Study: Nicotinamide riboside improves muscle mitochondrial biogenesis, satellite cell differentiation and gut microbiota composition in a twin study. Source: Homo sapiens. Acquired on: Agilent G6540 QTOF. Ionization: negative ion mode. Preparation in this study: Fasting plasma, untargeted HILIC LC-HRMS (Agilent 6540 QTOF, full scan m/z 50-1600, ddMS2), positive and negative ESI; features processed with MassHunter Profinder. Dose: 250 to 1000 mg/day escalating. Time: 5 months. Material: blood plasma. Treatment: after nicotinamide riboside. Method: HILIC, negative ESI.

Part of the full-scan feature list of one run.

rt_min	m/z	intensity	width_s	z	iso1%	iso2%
8.99	268.986	8.9e2	11	-	-	-
9.00	626.995	8.4e2	20	-	-	-
9.00	566.999	8.0e2	13	-	-	-
9.01	390.996	9.2e2	27	-	-	-
9.03	226.994	9.6e2	23	-	-	-
9.03	555.000	8.2e2	7	-	-	-
9.04	326.990	1.1e3	72	-	-	-
9.04	346.996	8.3e2	10	-	-	-
9.04	286.992	7.8e2	9	-	-	-
9.06	611.000	8.2e2	22	-	-	-
9.07	670.999	8.6e2	4	-	-	-
9.07	434.998	8.2e2	26	-	-	-
9.07	500.991	7.8e2	7	-	-	-
9.08	406.996	1.0e3	13	-	-	-
9.08	793.011	7.8e2	6	-	-	-
9.09	651.002	8.8e2	4	-	-	-
9.09	605.004	7.8e2	3	-	-	-
9.10	458.989	9.0e2	5	-	-	-
9.10	412.990	8.6e2	4	-	-	-
9.10	228.991	8.5e2	26	-	-	-
9.10	420.993	8.0e2	23	-	-	-
9.10	655.005	7.8e2	5	-	-	-
9.10	630.999	7.8e2	55	-	-	-
9.11	374.991	8.8e2	15	-	-	-
9.11	516.996	7.9e2	43	-	-	-
9.11	498.992	7.9e2	6	-	-	-
9.12	392.992	7.9e2	32	-	-	-
9.14	376.989	1.0e3	50	-	-	-
9.16	584.998	8.2e2	7	-	-	-
9.17	358.990	8.7e2	6	-	-	-
9.17	394.990	8.6e2	8	-	-	-
9.18	566.991	8.2e2	10	-	-	-
9.19	587.007	8.0e2	7	-	-	-
9.20	482.998	1.1e3	14	-	-	-
9.20	244.986	1.0e3	13	-	-	-
9.20	418.996	8.5e2	10	-	-	-
9.20	386.986	8.4e2	6	-	-	-
9.21	456.998	8.5e2	14	-	-	-
9.21	484.997	8.3e2	20	-	-	-
9.21	402.991	8.1e2	8	-	-	-
9.22	502.995	8.3e2	11	-	-	-
9.22	340.995	7.8e2	4	-	-	-
9.23	314.992	8.1e2	13	-	-	-
9.24	647.004	8.5e2	9	-	-	-
9.24	549.001	8.1e2	38	-	-	-
9.24	388.988	7.8e2	4	-	-	-
9.25	522.998	8.0e2	20	-	-	-
9.25	587.001	7.8e2	4	-	-	-
9.27	448.999	9.7e2	37	-	-	-
9.27	701.004	8.4e2	11	-	-	-
9.27	769.006	8.1e2	4	-	-	-
9.28	294.984	8.6e2	4	-	-	-
9.29	412.994	9.8e2	9	-	-	-
9.29	499.003	8.0e2	4	-	-	-
9.30	566.998	1.0e3	9	-	-	-
9.30	554.997	9.9e2	23	-	-	-
9.31	338.993	7.8e2	9	-	-	-
9.32	487.000	9.0e2	17	-	-	-
9.32	501.000	8.9e2	7	-	-	-
9.32	585.001	7.8e2	23	-	-	-
9.33	384.992	8.5e2	12	-	-	-
9.33	468.994	8.1e2	40	-	-	-
9.33	392.987	8.1e2	18	-	-	-
9.34	374.990	1.1e3	17	-	-	-
9.34	733.001	7.9e2	25	-	-	-
9.35	472.998	9.7e2	33	-	-	-
9.35	526.993	8.3e2	23	-	-	-
9.35	259.000	8.2e2	10	-	-	-
9.35	530.997	7.9e2	35	-	-	-
9.36	391.000	9.6e2	7	-	-	-
9.36	244.990	9.1e2	10	-	-	-
9.36	400.991	9.1e2	10	-	-	-
9.36	274.993	8.4e2	8	-	-	-
9.36	368.995	7.8e2	3	-	-	-
9.37	713.002	9.2e2	12	-	-	-
9.37	576.995	8.6e2	15	-	-	-
9.38	438.996	1.1e3	8	-	-	-
9.38	340.999	9.5e2	4	-	-	-
9.39	432.996	9.6e2	63	-	-	-
9.39	324.993	9.2e2	32	-	-	-
9.42	456.995	8.5e2	40	-	-	-
9.42	488.996	8.2e2	18	-	-	-
9.42	450.998	8.2e2	12	-	-	-
9.43	382.996	8.7e2	9	-	-	-
9.44	314.990	9.9e2	14	-	-	-
9.44	318.984	9.2e2	8	-	-	-
9.44	570.998	8.4e2	16	-	-	-
9.45	564.998	9.7e2	15	-	-	-
9.45	700.997	8.0e2	7	-	-	-
9.46	442.997	9.2e2	15	-	-	-
9.47	324.992	8.8e2	10	-	-	-
9.48	408.992	1.2e3	21	-	-	-
9.48	268.988	9.9e2	26	-	-	-
9.48	499.003	9.3e2	9	-	-	-
9.48	505.002	8.4e2	10	-	-	-
9.48	406.995	8.3e2	16	-	-	-
9.48	240.989	7.9e2	6	-	-	-
9.49	454.996	9.8e2	9	-	-	-
9.49	330.998	8.3e2	9	-	-	-
9.49	590.995	8.0e2	9	-	-	-
